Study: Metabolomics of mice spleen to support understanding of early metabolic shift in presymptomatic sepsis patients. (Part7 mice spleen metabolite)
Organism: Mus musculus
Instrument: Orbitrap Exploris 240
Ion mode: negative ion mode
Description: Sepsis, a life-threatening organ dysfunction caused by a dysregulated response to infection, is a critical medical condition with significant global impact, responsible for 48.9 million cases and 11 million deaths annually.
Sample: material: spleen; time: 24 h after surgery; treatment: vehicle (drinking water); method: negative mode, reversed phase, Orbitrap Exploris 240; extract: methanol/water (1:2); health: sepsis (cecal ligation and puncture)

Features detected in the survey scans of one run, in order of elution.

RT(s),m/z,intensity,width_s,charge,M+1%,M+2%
538,447.144,1.1e5,7,-,-,-
538,525.087,1.1e5,4,1,24,-
538,396.146,1.1e5,6,-,-,-
538,661.063,7.6e4,6,-,-,-
538,593.074,7.2e4,5,-,-,-
538,515.131,4.8e4,5,-,-,-
538,218.952,3.9e4,9,-,-,-
538,156.895,3.6e4,11,-,-,-
538,320.834,3.5e4,9,-,-,-
538,204.897,3.5e4,22,-,-,-
538,141.868,3.5e4,4,-,-,-
539,216.870,4.0e4,12,-,-,-
539,182.902,4.0e4,5,-,-,-
540,339.807,5.7e4,45,-,-,-
540,171.886,5.0e4,24,-,-,-
540,256.868,4.5e4,87,-,-,-
540,187.889,3.8e4,13,-,-,-
540,464.803,3.5e4,9,-,-,-
540,318.799,4.3e4,16,-,-,-
540,269.877,4.2e4,12,-,-,-
541,462.879,9.1e4,12,-,-,-
541,219.951,8.6e4,12,-,-,-
541,171.947,4.5e4,4,-,-,-
541,515.823,4.3e4,5,-,-,-
542,617.768,3.9e4,12,-,-,-
542,152.978,3.8e4,7,-,-,-
542,184.890,4.5e4,139,-,-,-
542,507.876,4.2e4,43,-,-,-
544,408.101,2.0e5,4,-,-,-
544,398.072,1.2e5,3,-,-,-
544,400.069,7.8e4,3,-,-,-
544,102.934,7.3e4,4,-,-,-
544,206.855,5.9e4,55,-,-,-
544,421.078,5.9e4,3,-,-,-
544,431.107,5.4e4,3,-,-,-
544,327.906,4.1e4,31,-,-,-
544,418.130,1.4e5,3,-,-,-
544,489.174,5.4e4,4,-,-,-
544,421.188,5.1e4,3,-,-,-
544,490.169,5.0e4,5,-,-,-
544,390.873,3.8e4,6,-,-,-
545,514.148,1.4e5,4,-,-,-
545,383.221,6.6e4,4,-,-,-
545,438.178,6.1e4,3,-,-,-
545,510.083,5.1e4,4,-,-,-
545,444.166,4.8e4,3,-,-,-
545,484.136,4.3e4,3,-,-,-
545,463.151,3.8e4,3,-,-,-
545,214.926,3.6e4,10,-,-,-
546,495.115,2.6e5,5,1,25,41
546,459.139,2.3e5,5,1,21,-
546,482.138,1.4e5,5,-,-,-
546,550.126,1.0e5,3,-,-,-
546,738.021,7.7e4,3,-,-,-
546,434.137,7.1e4,3,-,-,-
546,455.188,6.3e4,8,-,-,-
546,480.140,5.4e4,3,-,-,-
546,417.208,5.1e4,5,-,-,-
546,593.099,5.0e4,3,-,-,-
546,508.135,4.0e4,3,-,-,-
546,541.824,4.0e4,28,-,-,-
546,288.937,3.9e4,16,-,-,-
546,238.858,3.9e4,11,-,-,-
546,149.004,3.8e4,24,-,-,-
546,365.884,3.7e4,17,-,-,-
546,175.942,4.9e4,93,-,-,-
546,155.897,4.5e4,178,-,-,-
547,738.767,3.6e4,5,-,-,-
549,443.332,5.5e4,3,-,-,-
549,582.881,3.7e4,31,-,-,-
549,102.934,7.4e4,7,-,-,-
550,293.179,4.9e4,18,-,-,-
550,518.832,4.1e4,13,-,-,-
550,342.854,3.7e4,34,-,-,-
551,163.897,1.2e5,5,-,-,-
551,241.914,8.4e4,4,-,-,-
551,200.859,8.2e4,7,-,-,-
551,171.947,5.8e4,8,-,-,-
551,147.947,5.3e4,9,-,-,-
551,212.921,4.9e4,17,-,-,-
551,216.870,4.7e4,6,-,-,-
551,165.894,4.4e4,9,-,-,-
551,174.951,4.2e4,28,-,-,-
551,515.824,4.2e4,10,-,-,-
552,489.214,1.9e5,4,1,21,-
552,219.951,1.2e5,18,-,-,-
552,102.934,6.7e4,7,-,-,-
552,567.157,6.0e4,3,-,-,-
552,406.862,5.8e4,16,-,-,-
552,416.150,4.1e4,5,-,-,-
552,87.925,3.8e4,5,-,-,-
552,464.802,3.7e4,11,-,-,-
552,398.887,3.5e4,7,-,-,-
552,557.202,1.3e5,4,-,-,-
552,506.205,1.2e5,4,-,-,-
552,604.792,5.4e4,18,-,-,-
552,679.705,3.7e4,11,-,-,-
552,406.122,3.7e4,8,-,-,-
552,131.944,3.7e4,9,-,-,-
553,271.228,4.5e4,9,-,-,-
553,573.789,3.9e4,31,-,-,-
553,393.894,4.7e4,115,-,-,-
553,522.776,3.8e4,7,-,-,-
553,744.784,3.8e4,28,-,-,-
554,624.754,4.6e4,24,-,-,-
554,474.192,4.3e4,15,-,-,-
554,343.893,4.2e4,18,-,-,-
554,262.858,3.8e4,9,-,-,-
554,156.895,3.8e4,11,-,-,-
555,474.781,4.6e4,183,-,-,-
555,171.947,4.1e4,17,-,-,-
555,476.088,4.0e4,3,-,-,-
556,373.204,1.4e5,3,-,-,-
556,699.962,9.8e4,3,-,-,-
556,510.133,8.6e4,6,-,-,-
556,418.130,8.5e4,5,-,-,-
556,431.107,7.9e4,4,-,-,-
556,520.161,7.3e4,5,-,-,-
556,423.075,6.3e4,3,-,-,-
556,434.049,5.7e4,3,-,-,-
556,402.065,5.4e4,3,-,-,-
556,436.046,5.2e4,3,-,-,-
556,447.092,5.0e4,3,-,-,-
556,384.874,3.5e4,7,-,-,-
557,709.991,1.9e5,3,1,32,-
557,421.078,1.7e5,5,-,-,-
557,480.103,1.2e5,4,-,-,-
557,470.074,6.0e4,3,-,-,-
557,461.179,5.5e4,3,-,-,-
557,701.960,4.6e4,3,-,-,-
557,490.132,4.1e4,3,-,-,-
557,766.694,3.8e4,4,-,-,-
557,100.953,3.5e4,18,-,-,-
557,141.936,3.6e4,6,-,-,-
557,407.879,3.5e4,7,-,-,-
558,266.896,4.5e4,67,-,-,-
559,250.145,7.6e4,3,-,-,-
559,233.890,4.0e4,13,-,-,-
559,204.974,3.8e4,7,-,-,-
559,136.984,3.6e4,9,-,-,-
559,793.691,3.4e4,12,-,-,-
559,754.740,6.3e4,7,-,-,-
559,371.291,5.9e4,3,-,-,-
559,318.799,4.2e4,14,-,-,-
559,690.750,3.6e4,15,-,-,-
561,325.907,4.6e4,47,-,-,-
561,127.942,4.9e4,24,-,-,-
562,250.884,4.7e4,45,-,-,-
562,672.781,3.9e4,17,-,-,-
562,104.929,3.9e4,20,-,-,-
562,624.754,3.6e4,22,-,-,-
562,455.787,3.4e4,5,-,-,-
563,172.894,5.4e4,111,-,-,-
563,251.938,3.4e4,9,-,-,-
564,530.792,3.6e4,10,-,-,-
564,204.897,3.6e4,7,-,-,-
565,102.934,7.7e4,15,-,-,-
565,619.767,6.1e4,32,-,-,-
565,191.932,4.9e4,54,-,-,-
565,502.224,4.4e4,10,-,-,-
565,505.172,4.2e4,7,-,-,-
565,361.167,9.6e4,3,-,-,-
565,429.154,5.0e4,3,-,-,-
565,756.740,4.2e4,20,-,-,-
565,327.906,3.6e4,13,-,-,-
565,673.742,3.5e4,26,-,-,-
566,482.166,1.1e5,10,-,-,-
566,462.878,1.0e5,132,-,-,-
566,492.195,9.4e4,10,1,33,39
566,417.849,3.7e4,10,-,-,-
566,519.778,3.7e4,13,-,-,-
567,175.962,5.9e4,10,-,-,-
567,556.720,4.5e4,53,-,-,-
567,384.874,3.5e4,10,-,-,-
567,461.160,1.3e5,6,-,-,-
567,471.115,1.2e5,7,-,-,-
567,539.102,8.9e4,7,-,-,-
567,607.090,7.3e4,5,-,-,-
567,675.078,6.0e4,7,-,-,-
567,616.768,4.2e4,4,-,-,-
567,794.084,3.6e4,5,-,-,-
567,455.142,3.5e4,4,-,-,-
568,410.162,9.0e4,8,-,-,-
568,666.060,6.3e4,5,-,-,-
568,231.871,4.3e4,70,-,-,-
569,529.147,6.2e4,6,-,-,-
569,238.858,3.6e4,28,-,-,-
569,484.163,6.1e4,10,-,-,-
569,233.890,4.5e4,26,-,-,-
569,328.183,3.4e4,5,-,-,-
570,573.332,2.1e5,4,1,27,-
570,538.826,3.7e4,9,-,-,-
571,212.921,5.7e4,22,-,-,-
571,390.873,5.0e4,3,-,-,-
571,223.951,4.3e4,36,-,-,-
571,251.938,4.6e4,14,-,-,-
571,302.874,4.5e4,78,-,-,-
571,156.895,4.2e4,31,-,-,-
571,365.884,3.7e4,17,-,-,-
571,142.929,3.5e4,5,-,-,-
572,178.904,3.7e4,12,-,-,-
573,617.358,1.4e5,4,1,44,-
573,102.934,8.8e4,7,-,-,-
573,199.887,5.0e4,65,-,-,-
573,355.849,3.6e4,18,-,-,-
573,385.164,3.5e4,5,-,-,-
574,124.891,4.0e4,26,-,-,-
574,214.926,3.8e4,32,-,-,-
575,223.901,1.4e5,25,-,-,-
576,661.384,9.6e4,3,1,29,-
576,667.063,4.6e4,4,-,-,-
576,673.742,4.5e4,51,-,-,-
576,270.971,4.4e4,85,-,-,-
576,582.881,3.7e4,36,-,-,-
577,705.411,6.1e4,3,-,-,-
577,675.078,4.5e4,3,-,-,-
577,690.749,4.1e4,9,-,-,-
577,607.090,3.9e4,3,-,-,-
577,228.897,3.9e4,22,-,-,-
577,204.974,3.6e4,7,-,-,-
578,297.925,4.1e4,93,-,-,-
578,191.946,4.0e4,27,-,-,-
578,472.072,3.9e4,3,-,-,-
578,367.877,3.5e4,9,-,-,-
578,793.691,3.5e4,11,-,-,-
578,544.818,3.5e4,12,-,-,-
578,186.934,4.2e4,80,-,-,-
578,372.900,4.0e4,15,-,-,-
578,117.000,3.8e4,18,-,-,-
578,488.808,3.8e4,4,-,-,-
578,284.878,3.7e4,4,-,-,-
578,318.798,3.6e4,20,-,-,-
578,132.923,3.6e4,12,-,-,-
580,417.849,3.7e4,24,-,-,-
580,124.891,3.5e4,17,-,-,-
581,200.859,7.0e4,6,-,-,-
581,285.853,5.0e4,14,-,-,-
581,426.829,4.1e4,82,-,-,-
581,672.780,3.8e4,16,-,-,-
581,324.908,3.7e4,20,-,-,-
581,414.851,3.6e4,11,-,-,-
582,390.873,4.0e4,27,-,-,-
582,102.934,7.1e4,9,-,-,-
583,464.803,4.2e4,32,-,-,-
584,175.961,4.6e4,11,-,-,-
584,793.691,3.7e4,9,-,-,-
585,517.779,4.0e4,26,-,-,-
585,414.851,3.5e4,4,-,-,-
586,288.936,4.2e4,72,-,-,-
586,530.792,4.4e4,10,-,-,-
586,285.853,3.9e4,10,-,-,-
586,75.009,3.5e4,13,-,-,-
587,403.849,4.3e4,5,-,-,-
588,350.858,3.8e4,5,-,-,-
588,145.925,3.8e4,6,-,-,-
588,274.960,3.7e4,20,-,-,-
588,330.899,3.6e4,19,-,-,-
588,216.870,3.5e4,18,-,-,-
588,102.933,6.5e4,7,-,-,-
588,624.754,4.1e4,24,-,-,-
590,204.974,3.6e4,15,-,-,-
590,557.871,3.5e4,8,-,-,-
590,535.807,3.7e4,9,-,-,-
591,134.895,1.0e5,3,-,-,-
591,165.894,4.5e4,7,-,-,-
591,271.874,3.9e4,15,-,-,-
592,200.859,1.6e5,3,-,-,-
592,219.951,1.4e5,37,-,-,-
592,175.962,6.2e4,11,-,-,-
592,241.914,5.9e4,7,-,-,-
592,132.923,5.7e4,11,-,-,-
592,174.926,5.3e4,31,-,-,-
592,87.925,5.1e4,40,-,-,-
592,147.947,5.1e4,18,-,-,-
592,165.844,4.9e4,55,-,-,-
592,522.776,3.7e4,12,-,-,-
592,550.800,3.5e4,12,-,-,-
592,544.818,3.7e4,9,-,-,-
592,174.951,3.7e4,60,-,-,-
593,353.849,6.5e4,12,-,-,-
593,624.707,4.8e4,34,-,-,-
593,597.790,4.1e4,7,-,-,-
594,348.839,3.8e4,26,-,-,-
594,463.891,3.5e4,7,-,-,-
594,346.864,4.2e4,36,-,-,-
594,318.798,4.1e4,32,-,-,-
596,102.934,8.2e4,8,-,-,-
596,127.942,4.8e4,28,-,-,-
596,251.915,4.3e4,26,-,-,-
596,141.936,4.1e4,25,-,-,-
596,131.944,4.0e4,7,-,-,-
596,100.953,3.7e4,23,-,-,-
596,397.138,3.7e4,5,-,-,-
596,238.858,3.6e4,40,-,-,-
596,333.864,3.5e4,13,-,-,-
596,667.705,3.4e4,7,-,-,-
597,426.103,3.9e4,8,-,-,-
598,156.895,4.3e4,5,-,-,-
598,672.779,3.6e4,7,-,-,-
598,414.851,3.4e4,14,-,-,-
599,224.909,4.7e4,14,-,-,-
600,596.010,1.9e5,4,1,40,49
600,141.913,5.4e4,52,-,-,-
601,171.947,4.9e4,36,-,-,-
601,309.174,4.8e4,9,-,-,-
601,209.919,4.5e4,34,-,-,-
601,793.690,3.7e4,11,-,-,-
601,468.816,3.6e4,8,-,-,-
602,588.331,1.4e5,5,1,47,-
602,294.880,5.7e4,20,-,-,-
602,564.331,6.5e4,4,-,-,-
602,250.884,4.4e4,27,-,-,-
602,104.929,4.2e4,115,-,-,-
602,538.826,3.9e4,7,-,-,-
603,407.187,1.3e5,7,1,24,-
603,219.951,1.1e5,9,-,-,-
603,485.131,7.0e4,5,-,-,-
603,390.098,4.9e4,3,-,-,-
603,553.118,4.2e4,6,-,-,-
603,424.178,3.9e4,5,-,-,-
603,370.041,3.6e4,3,-,-,-
604,341.076,8.6e4,3,-,-,-
604,475.175,5.2e4,7,-,-,-
604,507.876,4.7e4,79,-,-,-
604,380.069,3.9e4,4,-,-,-
604,538.801,3.5e4,7,-,-,-
604,380.922,5.2e4,98,-,-,-
605,102.934,7.2e4,8,-,-,-
605,372.901,3.8e4,12,-,-,-
605,157.863,3.7e4,57,-,-,-
606,657.750,4.6e4,70,-,-,-
606,147.939,4.0e4,90,-,-,-
606,667.704,3.6e4,14,-,-,-
606,517.779,3.9e4,8,-,-,-
606,541.824,3.5e4,20,-,-,-
607,518.831,5.1e4,26,-,-,-
607,159.887,4.2e4,5,-,-,-
607,678.797,4.1e4,31,-,-,-
607,186.853,3.6e4,7,-,-,-
607,561.866,3.5e4,5,-,-,-
609,223.901,1.4e5,27,-,-,-
609,132.923,1.2e5,3,-,-,-
609,147.947,5.1e4,17,-,-,-
609,114.949,4.7e4,14,-,-,-
609,218.952,4.4e4,28,-,-,-
609,191.937,3.6e4,9,-,-,-
609,262.858,3.4e4,13,-,-,-
609,598.854,5.9e4,97,-,-,-
610,178.961,3.6e4,7,-,-,-
610,119.033,3.5e4,20,-,-,-
610,309.174,3.5e4,5,-,-,-
611,346.864,4.4e4,32,-,-,-
611,165.894,4.0e4,15,-,-,-
611,464.164,3.5e4,12,-,-,-
611,191.946,3.7e4,14,-,-,-
612,327.831,5.1e4,90,-,-,-
612,464.803,4.1e4,43,-,-,-
613,324.908,3.6e4,25,-,-,-
613,766.694,5.0e4,5,-,-,-
613,327.906,4.1e4,37,-,-,-
613,744.784,3.4e4,13,-,-,-
614,325.907,4.7e4,12,-,-,-
614,748.724,3.9e4,7,-,-,-
614,557.812,3.6e4,3,-,-,-
615,527.808,2.5e5,5,-,-,-
615,131.952,2.4e5,3,-,-,-
615,656.716,2.2e5,3,-,-,-
615,222.950,2.2e5,3,-,-,-
615,223.901,2.0e5,16,-,-,-
615,488.828,1.9e5,3,-,-,-
615,406.862,1.7e5,3,-,-,-
615,106.944,1.6e5,3,-,-,-
615,146.931,1.5e5,3,-,-,-
615,175.962,1.5e5,3,-,-,-
615,237.930,1.5e5,3,-,-,-
615,88.933,1.4e5,3,-,-,-
615,146.935,1.4e5,3,-,-,-
615,678.795,1.3e5,4,-,-,-
615,145.925,1.1e5,3,-,-,-
615,103.920,1.1e5,5,-,-,-
615,597.791,9.6e4,5,-,-,-
615,183.856,9.6e4,4,-,-,-
615,223.951,9.4e4,3,-,-,-
615,496.790,9.2e4,3,-,-,-
615,474.193,8.8e4,3,-,-,-
615,147.935,8.3e4,3,-,-,-
615,102.934,8.2e4,11,-,-,-
615,158.939,7.4e4,5,-,-,-
615,482.811,6.5e4,2,-,-,-
615,89.941,6.5e4,4,-,-,-
615,176.949,5.7e4,45,-,-,-
615,124.891,5.3e4,30,-,-,-
615,611.717,4.7e4,47,-,-,-
615,451.808,4.4e4,53,-,-,-
615,244.884,4.4e4,7,-,-,-
615,228.897,3.9e4,18,-,-,-
615,321.872,3.8e4,3,-,-,-
615,369.877,3.8e4,10,-,-,-
615,305.870,3.7e4,31,-,-,-
615,131.944,3.6e4,6,-,-,-
